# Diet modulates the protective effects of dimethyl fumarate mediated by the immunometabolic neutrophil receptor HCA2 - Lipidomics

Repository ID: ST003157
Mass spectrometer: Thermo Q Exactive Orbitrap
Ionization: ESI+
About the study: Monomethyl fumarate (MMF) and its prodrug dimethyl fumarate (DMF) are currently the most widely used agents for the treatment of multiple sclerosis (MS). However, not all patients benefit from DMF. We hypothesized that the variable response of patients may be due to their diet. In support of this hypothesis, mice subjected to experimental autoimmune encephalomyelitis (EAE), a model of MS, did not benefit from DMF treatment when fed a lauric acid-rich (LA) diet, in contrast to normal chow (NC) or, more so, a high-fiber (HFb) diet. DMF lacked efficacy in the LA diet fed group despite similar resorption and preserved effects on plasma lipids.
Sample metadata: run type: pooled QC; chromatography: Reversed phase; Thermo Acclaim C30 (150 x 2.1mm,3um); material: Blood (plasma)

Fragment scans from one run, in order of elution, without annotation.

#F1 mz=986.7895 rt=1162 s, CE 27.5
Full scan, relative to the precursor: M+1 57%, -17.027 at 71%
91.9491  999; 399.2428  429; 709.9149  342; 739.5258  313; 77.9262  286;
72.9029  276; 187.8949  263

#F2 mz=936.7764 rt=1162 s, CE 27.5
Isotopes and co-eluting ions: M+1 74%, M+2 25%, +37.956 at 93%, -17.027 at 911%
91.9536  999; 750.5508  438; 424.2459  436; 91.9474  417; 115.8903  331;
606.8787  323; 434.4778  307; 379.3890  278

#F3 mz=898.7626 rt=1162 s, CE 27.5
91.9498  999; 81.0703  486; 886.4741  443; 478.7020  386; 324.2944  353;
71.9226  352; 839.7631  341; 93.9223  339; 319.3357  331; 131.1228  315;
87.9097  306; 217.9322  300; 67.0544  281; 75.9997  267; 80.0704  261

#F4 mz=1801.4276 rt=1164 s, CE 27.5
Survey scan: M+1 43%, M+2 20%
949.7363  999; 873.6901  868; 645.4980  714; 924.7089  498; 671.9767  440;
545.7881  401; 179.7668  332; 151.7127  255; 128.2275  243

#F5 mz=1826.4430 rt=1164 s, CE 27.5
949.7300  999; 899.7137  658; 950.7326  559; 645.4881  316; 900.7227  238;
619.4731  197; 646.4948  127; 669.4863  123; 621.4880  103; 1024.5284  73;
813.0244  71; 1160.2775  71; 954.6993  70; 385.8869  68; 1281.4812  67;
544.4703  57; 460.1600  54; 470.1689  53; 257.7841  49; 185.2368  44;
192.2489  43; 203.5213  42; 152.5029  34

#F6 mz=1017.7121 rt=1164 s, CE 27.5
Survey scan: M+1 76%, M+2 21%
949.7317  999; 91.9531  308; 645.4836  222; 754.5292  134; 915.7165  129;
91.9480  128; 327.2291  125; 336.1354  120; 245.3005  108; 204.8980  104;
72.0917  88

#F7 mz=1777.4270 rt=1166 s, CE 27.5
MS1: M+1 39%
843.9094  999; 1757.7339  988; 899.7197  929; 1033.3015  859; 566.5241  795;
426.9219  753; 445.1129  732; 383.6741  666; 251.4454  608; 131.5324  438

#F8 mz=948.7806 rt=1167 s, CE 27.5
95.0858  999; 91.9545  953; 119.0860  894; 67.0545  875; 91.9489  819;
91.0545  794; 338.2765  729; 105.0704  712; 645.4908  694; 81.0702  692;
109.1017  677; 93.0703  669; 203.1798  489; 109.0602  443; 100.0952  442

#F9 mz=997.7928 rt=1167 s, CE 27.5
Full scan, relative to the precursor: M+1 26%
91.9538  999; 91.9476  458; 81.0700  314; 79.0544  312; 297.0552  306;
571.6306  284; 587.9449  265

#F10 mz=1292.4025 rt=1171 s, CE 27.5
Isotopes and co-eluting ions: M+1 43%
91.9541  999; 91.9478  529; 239.0957  307; 1051.2635  187; 97.1055  144

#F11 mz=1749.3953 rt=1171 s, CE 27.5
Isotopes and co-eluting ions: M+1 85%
1000.7364  999; 1310.3641  701; 659.6182  567; 301.2303  493; 201.6044  381;
145.5385  347; 127.7421  307; 133.8520  286

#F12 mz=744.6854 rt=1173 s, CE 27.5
91.9491  999; 71.0861  767; 57.0704  764; 530.4923  590; 470.4185  543;
657.2259  533; 726.8329  532; 91.9541  521; 497.4422  497; 95.0865  493;
318.7312  490; 515.7239  479; 85.1017  462; 83.0858  457; 280.8627  457;
60.9705  421; 150.0740  420; 82.9644  398

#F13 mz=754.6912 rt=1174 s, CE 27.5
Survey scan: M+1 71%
91.9514  999; 184.0750  330; 360.7794  323; 747.2419  306; 215.8571  260;
185.2307  258; 736.0690  255; 116.1172  249; 59.9873  206

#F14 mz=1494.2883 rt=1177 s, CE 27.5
771.6484  999; 772.6534  805; 745.6361  560; 746.6287  359; 1133.0638  84;
1278.9537  81; 725.7048  78; 1393.3168  77; 572.4755  75; 705.0851  75;
354.6522  73; 406.9889  69; 549.4932  64; 323.7563  63; 283.8185  63

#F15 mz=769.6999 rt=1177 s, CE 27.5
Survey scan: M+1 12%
91.9495  999; 95.0859  638; 468.4146  456; 85.1014  451; 551.4941  447;
552.4965  444; 469.4146  382; 142.0477  368; 496.4409  366; 523.4655  360;
688.1593  356; 470.4215  356; 71.0857  346; 83.0858  330; 524.4694  310;
460.0812  296; 57.0704  287

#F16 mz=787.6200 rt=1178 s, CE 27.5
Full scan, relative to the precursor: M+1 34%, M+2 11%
91.9500  999; 184.0744  859; 739.6809  140; 502.2630  138; 282.3517  137;
91.8810  131; 163.0254  124; 73.0863  116; 58.9378  113

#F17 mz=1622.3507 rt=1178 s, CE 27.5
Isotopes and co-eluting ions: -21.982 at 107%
899.7096  999; 934.8889  264; 1151.6606  242; 563.5155  214; 345.7827  190;
766.2560  180; 224.1200  149; 328.9977  142; 330.4850  134; 251.8803  134;
156.9099  125; 189.3990  122; 135.9589  112; 118.4712  87; 112.4122  84

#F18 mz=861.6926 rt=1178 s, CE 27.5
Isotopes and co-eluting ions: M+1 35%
91.9533  999; 861.6898  900; 60.0561  385; 422.8674  283

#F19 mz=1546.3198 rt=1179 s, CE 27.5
823.6800  999; 824.6847  830; 797.6689  356; 798.6660  321; 771.6501  257;
745.6491  252; 541.4208  231; 772.6536  161; 746.6395  147; 879.7576  130;
518.8871  119; 743.6060  118; 616.0530  112; 309.3899  103; 344.8798  102;
413.6678  102; 162.9619  75; 143.4298  69; 120.4705  60

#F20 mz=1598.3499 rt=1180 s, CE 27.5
823.6805  999; 824.6873  966; 797.6705  599; 798.6682  563; 406.8406  156;
411.5858  154; 218.3214  127; 191.4388  112; 130.0220  109; 138.9455  106;
149.5385  90; 133.8051  84

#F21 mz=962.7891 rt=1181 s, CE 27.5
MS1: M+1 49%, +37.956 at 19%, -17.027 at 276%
91.9490  999; 91.9552  619; 357.8404  334; 907.9576  321; 367.8627  301;
673.5941  286; 103.0696  272; 72.9753  242

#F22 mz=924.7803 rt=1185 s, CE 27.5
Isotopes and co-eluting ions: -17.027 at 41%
91.9505  999; 67.0548  290; 164.2827  256; 66.3464  227; 214.1679  217;
251.6876  216; 194.4806  206; 108.7462  175; 73.7880  165; 75.2091  162

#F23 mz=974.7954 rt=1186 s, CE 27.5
91.9527  999; 226.9518  292; 377.9562  266; 633.5602  265; 81.0700  259;
620.0350  252; 259.9744  208; 306.9807  203; 85.9976  185; 74.0472  175;
68.0582  172

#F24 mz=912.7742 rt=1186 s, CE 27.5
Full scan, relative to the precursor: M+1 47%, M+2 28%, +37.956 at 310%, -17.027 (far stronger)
91.9523  999; 468.9322  229; 121.5270  210; 80.8860  208; 222.4007  182;
128.4699  172

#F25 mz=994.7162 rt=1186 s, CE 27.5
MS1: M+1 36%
91.9488  999; 926.7149  773; 91.9550  672; 828.2248  475; 482.6848  410;
763.3826  402; 754.7145  400; 186.9109  387

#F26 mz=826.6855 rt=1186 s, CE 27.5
91.9517  999; 454.7841  252; 424.5093  251; 127.0121  225; 237.0216  215

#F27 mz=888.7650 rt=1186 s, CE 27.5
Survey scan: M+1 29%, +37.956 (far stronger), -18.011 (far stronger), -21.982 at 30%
91.9532  999; 178.7963  302; 652.9086  268; 184.0744  245; 86.9321  203

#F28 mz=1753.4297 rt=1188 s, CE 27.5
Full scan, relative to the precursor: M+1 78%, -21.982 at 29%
899.7150  999; 926.7378  899; 925.7305  863; 849.6986  454; 900.7071  428;
621.4885  384; 875.7158  365; 599.5112  246; 379.9381  245; 490.4709  235;
584.7145  207; 180.1547  175; 195.5308  174; 167.7967  159; 142.8987  126;
129.2921  119

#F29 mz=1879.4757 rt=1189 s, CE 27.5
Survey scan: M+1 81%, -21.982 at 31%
1455.5067  999; 925.7301  987; 611.7825  694; 362.2063  680; 249.8337  616;
203.4737  595; 154.9983  485

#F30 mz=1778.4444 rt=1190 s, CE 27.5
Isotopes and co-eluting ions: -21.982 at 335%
899.7135  999; 901.7320  975; 621.4876  559; 900.7033  519; 925.7338  481;
902.7344  359; 599.5061  353; 600.5114  330; 601.5174  210; 875.7111  208;
951.7555  206; 926.7306  182; 622.4957  147; 491.1222  132; 879.4053  129;
431.8436  120; 281.6783  111; 442.9939  107; 152.0376  76; 131.4420  75

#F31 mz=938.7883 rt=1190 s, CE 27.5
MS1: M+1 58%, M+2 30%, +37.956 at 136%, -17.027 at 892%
91.9542  999; 91.9478  536; 603.3210  185; 104.0068  182

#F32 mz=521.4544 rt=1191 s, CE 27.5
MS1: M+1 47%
91.9520  999; 95.0860  999; 93.0370  830; 521.4515  595; 81.0704  519;
83.0862  373; 75.0262  346; 303.2415  338; 276.1587  326; 71.0859  324

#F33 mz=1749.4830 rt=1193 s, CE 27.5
599.5047  999; 249.4054  287; 406.5160  282; 381.2424  281; 291.7085  267;
186.3745  213; 138.5639  195; 126.1109  181

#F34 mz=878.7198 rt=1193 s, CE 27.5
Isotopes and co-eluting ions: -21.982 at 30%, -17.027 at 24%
878.7136  999; 91.9481  974; 91.9546  952; 95.0860  283; 413.1161  240;
454.1422  224

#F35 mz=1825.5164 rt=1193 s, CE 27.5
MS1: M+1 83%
812.1270  999; 723.9053  984; 414.1786  830; 326.7917  818; 345.9367  757;
348.3863  696; 196.2552  572; 161.1487  516

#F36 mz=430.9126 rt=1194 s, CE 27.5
91.9532  999; 272.2408  530; 375.0326  530; 224.2339  526; 72.0191  474;
121.0219  464; 91.9483  452; 56.0310  390

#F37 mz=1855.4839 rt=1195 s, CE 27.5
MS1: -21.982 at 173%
977.7607  999; 901.7361  529; 951.7554  400; 926.7371  398; 925.7288  318;
952.7540  318; 673.5133  292; 902.7394  258; 929.1574  245; 300.9916  170;
233.9407  167; 358.2239  166; 132.7741  126

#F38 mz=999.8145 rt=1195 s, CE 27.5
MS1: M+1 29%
91.9493  999; 667.0983  405; 95.0857  403; 916.4487  368; 91.0548  367;
121.1014  360; 959.1307  358; 109.1016  356; 464.1253  311; 209.0948  305;
81.0702  293; 126.0515  291; 177.0012  291; 366.8061  288; 405.4848  280;
70.0209  251

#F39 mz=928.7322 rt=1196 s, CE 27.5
928.7380  999; 91.9528  405; 73.0580  126; 69.9342  77

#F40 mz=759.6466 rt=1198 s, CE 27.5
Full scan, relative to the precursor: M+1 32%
91.9513  999; 759.6407  798; 184.0737  559; 688.8734  187; 62.9343  160;
177.9692  159
